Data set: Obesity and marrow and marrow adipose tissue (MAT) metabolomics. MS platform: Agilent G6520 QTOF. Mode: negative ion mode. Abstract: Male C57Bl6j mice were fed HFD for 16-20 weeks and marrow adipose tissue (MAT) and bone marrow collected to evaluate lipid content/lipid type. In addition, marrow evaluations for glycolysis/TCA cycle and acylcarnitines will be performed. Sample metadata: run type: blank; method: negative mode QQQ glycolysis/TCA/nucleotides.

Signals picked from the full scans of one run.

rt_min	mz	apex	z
6.37	248.045	6.0e2	-
6.37	115.040	4.3e2	-
6.37	311.909	3.9e2	-
6.38	345.092	7.3e2	-
6.38	621.325	5.2e2	-
6.38	356.995	4.1e2	-
6.40	154.948	6.9e2	-
6.40	329.093	6.5e2	-
6.40	114.056	4.3e2	-
6.40	396.864	3.6e2	-
6.42	621.318	4.9e2	-
6.42	215.034	4.5e2	-
6.42	470.258	4.1e2	-
6.45	160.840	3.4e2	-
6.51	280.234	6.9e2	-
6.51	339.035	6.1e2	-
6.51	157.125	3.3e2	-
6.58	292.893	7.5e2	-
6.58	249.976	4.2e2	-
6.63	274.050	7.0e2	-
6.63	248.044	5.4e2	-
6.65	92.929	4.4e2	-
6.65	980.020	4.3e2	-
6.71	241.217	7.5e2	-
6.73	269.247	7.9e2	-
6.75	366.887	5.0e2	-
6.75	285.101	3.3e2	-
6.81	292.890	5.8e2	-
6.83	241.220	7.4e2	-
6.83	160.842	5.5e2	-
6.85	270.903	3.3e2	-
6.88	269.250	6.8e2	-
6.88	285.272	5.1e2	-
6.88	268.803	3.6e2	-
6.90	171.137	4.2e2	-
6.91	250.044	3.3e2	-
6.91	249.971	3.2e2	-
6.95	292.893	7.3e2	-
6.95	327.017	7.2e2	-
6.95	329.093	5.1e2	-
6.95	176.046	4.5e2	-
6.96	274.055	7.2e2	-
6.98	366.887	5.3e2	-
7.00	114.056	4.8e2	-
7.03	487.283	6.4e2	-
7.03	276.051	4.7e2	-
7.05	154.948	6.0e2	-
7.06	162.840	7.0e2	-
7.08	345.092	6.7e2	-
7.09	157.123	5.2e2	-
7.18	312.908	5.0e2	-
7.18	209.934	5.0e2	-
7.18	586.342	3.2e2	-
7.19	330.921	3.6e2	-
7.24	130.088	8.2e2	-
7.26	312.905	4.1e2	-
7.26	249.978	3.6e2	-
7.29	268.903	6.1e2	-
7.29	261.059	5.6e2	-
7.31	257.240	6.5e2	-
7.31	272.883	3.8e2	-
7.33	339.036	6.9e2	-
7.39	277.210	4.0e2	-
7.41	194.906	5.7e2	-
7.43	134.895	6.8e2	-
7.44	248.043	6.3e2	-
7.48	292.894	6.0e2	-
7.48	249.975	5.6e2	-
7.53	215.031	3.5e2	-
7.54	92.928	5.5e2	-
7.59	329.094	5.0e2	-
7.63	327.018	6.8e2	-
7.68	176.045	5.4e2	-
7.69	269.247	8.0e2	-
7.69	154.947	6.2e2	-
7.71	268.798	3.9e2	-
7.74	339.034	7.8e2	-
7.77	285.271	4.2e2	-
7.79	370.871	3.9e2	-
7.79	336.894	3.3e2	-
7.81	268.904	5.1e2	-
7.84	171.139	4.1e2	-
7.87	258.923	5.8e2	-
7.87	980.020	3.9e2	-
7.89	345.091	6.6e2	-
7.91	162.838	4.8e2	-
7.91	168.988	3.9e2	-
7.92	312.907	4.6e2	-
7.97	209.936	3.8e2	-
8.02	326.023	4.1e2	-
8.02	129.040	3.4e2	-
8.04	470.256	4.7e2	-
8.06	316.064	4.1e2	-
8.06	289.912	3.3e2	-
8.07	585.343	7.4e2	-
8.07	194.906	4.8e2	-
8.09	249.976	6.0e2	-
8.11	162.838	4.4e2	-
8.11	197.807	3.5e2	-
8.12	171.135	6.3e2	-
8.14	258.921	5.8e2	-
8.14	209.936	3.9e2	-
8.14	255.376	3.8e2	-
8.16	285.271	4.8e2	-
8.17	162.841	5.8e2	-
8.22	272.884	4.1e2	-
8.24	364.893	7.2e2	-
8.26	585.340	7.2e2	-
8.26	248.045	6.6e2	-
8.26	345.087	4.7e2	-
8.27	241.217	8.1e2	-
8.29	327.017	6.5e2	-
8.31	255.377	4.2e2	-
8.34	194.904	5.0e2	-
8.34	312.904	4.9e2	-
8.34	329.090	4.3e2	-
8.34	621.314	3.9e2	-
8.34	289.913	3.8e2	-
8.35	194.908	7.4e2	-
8.35	287.912	6.8e2	-
8.35	257.240	4.5e2	-
8.37	366.889	5.4e2	-
8.37	586.345	3.3e2	-
8.40	345.091	7.8e2	-
8.42	327.021	6.9e2	-
8.45	364.889	7.4e2	-
8.45	585.343	6.7e2	-
8.45	171.138	4.6e2	-
8.47	268.901	6.6e2	-
8.47	280.235	5.0e2	-
8.50	130.087	8.2e2	-
8.50	285.269	5.6e2	-
8.50	268.802	4.3e2	-
8.55	249.976	3.5e2	-
8.57	621.321	5.4e2	-
8.59	316.063	4.0e2	-
8.59	388.133	3.6e2	-
8.59	346.877	3.3e2	-
8.60	209.933	5.4e2	-
8.62	327.016	7.4e2	-
8.62	215.030	5.1e2	-
8.62	92.928	4.8e2	-
8.62	326.018	4.2e2	-
8.64	364.895	6.3e2	-
8.64	980.015	4.1e2	-
8.65	241.218	6.4e2	-
8.69	339.036	7.4e2	-
8.69	154.947	5.6e2	-
8.69	276.046	3.5e2	-
8.72	257.236	5.6e2	-
8.77	366.890	3.7e2	-
8.79	487.283	5.0e2	-
8.79	194.904	3.8e2	-
8.79	215.034	3.4e2	-
8.80	339.033	4.7e2	-
8.84	134.894	5.3e2	-
8.85	980.028	4.9e2	-
8.87	269.246	7.9e2	-
8.87	327.019	7.3e2	-
8.87	980.015	4.4e2	-
8.89	176.044	3.8e2	-
8.89	255.376	3.4e2	-
8.89	316.064	3.4e2	-
8.90	276.051	4.5e2	-
8.92	257.238	4.6e2	-
8.94	114.056	4.2e2	-
8.94	470.257	4.0e2	-
9.00	287.914	4.7e2	-
9.00	312.908	3.7e2	-
9.02	268.801	5.1e2	-
9.05	276.050	6.3e2	-
9.05	258.922	5.1e2	-
9.10	134.894	5.4e2	-
9.12	92.928	3.9e2	-
9.15	171.137	4.7e2	-
9.17	287.910	6.1e2	-
9.18	621.324	3.8e2	-
9.23	270.799	4.7e2	-
9.23	388.137	4.0e2	-
9.23	250.041	3.6e2	-
9.30	310.905	7.0e2	-
9.30	287.916	4.8e2	-
9.32	346.879	3.5e2	-
9.33	248.045	6.0e2	-
9.35	292.893	8.1e2	-
9.35	277.217	3.4e2	-
9.37	268.902	6.1e2	-
9.37	312.908	3.7e2	-
9.40	280.237	6.4e2	-
9.42	316.061	4.0e2	-
9.43	336.898	3.4e2	-
9.45	287.911	5.0e2	-
9.47	366.889	4.5e2	-
9.48	209.935	3.4e2	-
9.55	257.240	3.6e2	-
9.57	248.045	6.7e2	-
9.57	287.911	6.1e2	-
9.57	277.215	3.8e2	-
9.58	329.095	4.6e2	-
9.60	339.033	6.7e2	-
9.60	503.274	3.4e2	-
9.68	287.915	6.7e2	-
9.68	331.100	4.3e2	-
9.70	402.997	4.3e2	-
9.70	261.057	4.1e2	-
9.71	980.017	4.1e2	-
9.75	470.258	4.4e2	-
9.76	461.273	4.8e2	-
9.78	209.933	4.0e2	-
9.80	287.913	6.6e2	-
9.81	112.052	6.6e2	-
9.85	346.876	4.0e2	-
9.85	197.809	3.5e2	-
9.88	316.066	4.0e2	-
9.90	270.900	4.0e2	-
9.91	503.278	4.4e2	-
9.95	277.213	3.2e2	-
9.98	980.028	3.8e2	-
10.00	257.240	4.4e2	-
10.11	257.933	6.7e2	-
10.11	980.018	6.6e2	-
10.13	341.036	8.2e2	-
10.13	530.305	7.5e2	-
10.13	794.543	7.4e2	-
10.13	110.900	6.5e2	-
10.13	501.263	5.7e2	-
10.13	529.292	4.7e2	-
10.13	489.286	4.4e2	-
10.15	461.265	5.5e2	-
10.16	168.990	6.5e2	-
10.16	304.067	6.0e2	-
10.16	388.136	4.7e2	-
10.16	623.323	4.2e2	-
10.20	194.908	5.9e2	-
10.20	171.137	5.6e2	-
10.21	389.120	5.0e2	-
10.21	111.002	4.0e2	-
10.23	261.058	7.2e2	-
10.23	402.998	5.4e2	-
10.23	209.935	5.2e2	-
10.23	198.956	4.8e2	-
10.25	176.046	6.3e2	-
10.25	502.253	4.5e2	-
10.26	317.094	6.0e2	-
10.26	290.069	3.3e2	-
10.28	316.064	7.1e2	-
10.29	489.279	5.1e2	-
10.29	174.959	4.9e2	-
10.29	174.838	4.3e2	-
10.29	529.283	3.6e2	-
10.31	396.869	3.2e2	-
10.33	241.217	8.0e2	-
10.33	445.223	3.2e2	-
10.34	367.067	4.4e2	-
10.34	289.907	3.7e2	-
10.34	318.070	3.3e2	-
10.34	474.242	3.3e2	-
10.36	470.258	5.8e2	-
10.36	215.034	4.5e2	-
10.36	372.140	3.2e2	-
10.38	488.270	3.4e2	-
10.39	341.030	5.1e2	-
10.39	515.290	5.1e2	-
10.39	290.907	3.7e2	-
10.41	346.878	6.6e2	-
10.41	288.070	5.7e2	-
10.41	527.280	3.3e2	-
10.43	150.887	8.0e2	-
10.44	325.188	8.3e2	-
10.44	59.014	6.1e2	-
10.46	253.218	8.1e2	-
10.46	250.981	5.2e2	-
10.46	333.107	3.3e2	-
10.48	257.932	4.6e2	-
10.48	288.066	4.6e2	-
10.49	310.906	7.2e2	-
10.49	285.102	3.9e2	-
10.49	370.871	3.8e2	-
10.51	304.063	8.0e2	-
10.51	312.911	6.2e2	-
10.51	114.057	3.9e2	-
10.53	268.801	6.0e2	-
10.54	141.015	7.9e2	-
10.54	269.249	6.2e2	-
10.54	173.958	4.5e2	-
10.56	792.532	4.5e2	-
10.58	585.341	7.8e2	1
10.59	282.253	7.3e2	-
10.59	331.105	6.2e2	-
10.59	461.271	5.8e2	-
10.59	367.067	5.0e2	-
10.59	215.035	4.9e2	-
10.59	513.291	4.4e2	-
10.59	250.041	4.3e2	-
10.59	269.245	3.9e2	-
10.61	503.274	6.7e2	-
10.61	402.998	4.9e2	-
10.61	277.144	4.8e2	-
10.61	531.291	4.0e2	-
10.64	372.137	5.0e2	-
10.66	253.019	6.3e2	-
10.66	288.070	6.1e2	-
10.66	444.243	4.5e2	-
10.66	340.035	4.2e2	-
10.68	325.183	6.5e2	-
10.68	176.044	5.8e2	-
10.68	194.908	4.9e2	-
10.68	529.287	4.8e2	-
10.69	250.977	5.3e2	-
10.69	157.122	3.5e2	-
10.71	317.099	4.6e2	-
10.71	517.275	3.3e2	-
10.73	168.989	6.6e2	-
10.73	331.101	6.6e2	-
10.76	289.911	4.0e2	-
10.78	270.899	5.4e2	-
10.79	396.864	7.9e2	-
10.79	269.248	6.2e2	-
10.79	486.247	6.0e2	-
10.79	346.873	5.3e2	-
10.79	358.155	5.1e2	-
10.79	463.265	4.5e2	-
10.79	330.968	4.2e2	-
10.79	343.109	3.4e2	-
10.81	174.838	3.7e2	-
10.81	502.268	3.3e2	-
10.83	389.122	5.9e2	-
10.83	488.262	5.0e2	-
10.84	503.278	5.6e2	-
10.86	444.240	4.2e2	-
10.88	326.024	7.6e2	-
10.88	472.248	5.9e2	-
10.88	347.093	5.5e2	-
10.88	390.127	4.1e2	-
10.88	330.083	3.3e2	-
10.89	348.872	4.9e2	-
10.89	463.273	3.5e2	-
10.91	317.094	6.7e2	-
10.91	370.871	4.5e2	-
10.92	531.289	3.7e2	-
10.92	193.053	3.5e2	-
10.94	153.868	7.0e2	-
10.94	346.878	6.3e2	-
10.94	177.039	3.5e2	-
10.96	331.105	7.4e2	-
10.96	501.270	6.3e2	-
10.97	513.299	4.2e2	-
10.97	471.254	3.6e2	-
10.99	176.045	8.0e2	-
10.99	388.131	5.3e2	-
11.01	347.087	7.6e2	-
11.01	289.908	4.5e2	-
11.01	277.142	4.3e2	-
11.01	517.271	4.2e2	-
11.01	172.839	3.9e2	-
11.01	269.251	3.8e2	-
11.04	444.239	4.5e2	-
11.07	517.281	4.5e2	-
11.07	318.064	4.3e2	-
11.07	365.886	3.5e2	-
11.09	250.980	5.4e2	-
11.09	311.170	4.0e2	-
11.12	276.051	7.7e2	-
11.12	331.104	7.4e2	-
11.14	209.935	7.4e2	-
11.14	194.906	6.3e2	-
11.14	174.841	4.0e2	-
11.14	527.283	3.9e2	-
11.14	285.102	3.9e2	-
11.16	348.877	4.4e2	-
11.16	431.183	4.1e2	-
11.17	372.133	5.5e2	-
11.17	463.264	4.7e2	-
11.19	388.135	6.5e2	-
11.19	444.245	4.7e2	-
11.19	290.907	4.4e2	-
11.19	303.235	4.3e2	-
11.19	268.804	4.2e2	-
11.19	348.871	3.7e2	-
11.21	531.297	3.7e2	-
11.22	488.271	7.2e2	-
11.22	329.097	5.6e2	-
11.22	513.292	5.4e2	-
11.22	172.839	4.2e2	-
11.22	330.082	4.1e2	-
11.24	585.339	5.4e2	-
11.24	215.034	4.4e2	-
11.24	530.295	3.8e2	-
11.29	389.123	6.0e2	-
11.29	317.096	5.3e2	-
11.29	269.247	5.2e2	-
11.29	543.281	3.4e2	-
11.31	503.269	7.3e2	-
11.31	277.142	4.9e2	-
11.31	253.021	4.3e2	-
11.32	326.021	7.2e2	-
11.32	288.070	6.5e2	-
11.32	241.217	5.9e2	-
11.32	530.306	4.5e2	-
11.32	415.179	4.3e2	-
